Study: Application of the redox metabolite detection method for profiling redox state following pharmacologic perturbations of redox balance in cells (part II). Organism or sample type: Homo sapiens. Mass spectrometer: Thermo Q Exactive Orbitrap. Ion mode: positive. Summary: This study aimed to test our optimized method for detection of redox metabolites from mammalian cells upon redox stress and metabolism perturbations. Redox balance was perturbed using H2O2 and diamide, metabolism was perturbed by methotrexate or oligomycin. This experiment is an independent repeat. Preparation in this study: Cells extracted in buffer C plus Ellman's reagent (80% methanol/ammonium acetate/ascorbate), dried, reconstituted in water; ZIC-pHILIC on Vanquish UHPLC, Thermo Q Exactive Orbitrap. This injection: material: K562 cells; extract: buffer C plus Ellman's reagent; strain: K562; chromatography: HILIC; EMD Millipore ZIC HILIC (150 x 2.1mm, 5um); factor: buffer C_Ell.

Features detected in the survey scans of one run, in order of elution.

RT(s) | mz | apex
827 | 143.039 | 8.6e4
827 | 265.179 | 5.5e4
827 | 218.984 | 5.2e4
827 | 714.556 | 5.1e4
827 | 139.112 | 4.9e4
827 | 219.195 | 4.9e4
827 | 149.060 | 4.8e4
827 | 100.039 | 4.5e4
827 | 209.153 | 4.4e4
829 | 128.953 | 2.7e5
829 | 545.980 | 7.1e4
829 | 166.107 | 5.4e4
829 | 202.921 | 4.9e4
831 | 164.930 | 2.2e5
831 | 195.101 | 1.0e5
831 | 186.912 | 7.0e4
831 | 714.724 | 5.9e4
831 | 278.202 | 5.9e4
831 | 198.905 | 5.8e4
831 | 384.966 | 4.8e4
831 | 171.100 | 4.7e4
831 | 285.199 | 4.7e4
831 | 261.242 | 4.7e4
831 | 217.950 | 4.7e4
833 | 827.919 | 1.2e5
833 | 448.362 | 4.6e4
833 | 266.966 | 4.5e4
835 | 317.059 | 3.1e5
835 | 70.065 | 2.4e5
835 | 339.040 | 1.1e5
835 | 287.221 | 5.5e4
835 | 684.199 | 5.3e4
835 | 536.007 | 4.5e4
838 | 219.082 | 8.0e5
838 | 175.144 | 1.4e5
838 | 241.064 | 1.3e5
838 | 86.060 | 6.2e4
838 | 135.080 | 5.3e4
840 | 491.171 | 2.2e5
840 | 213.074 | 1.7e5
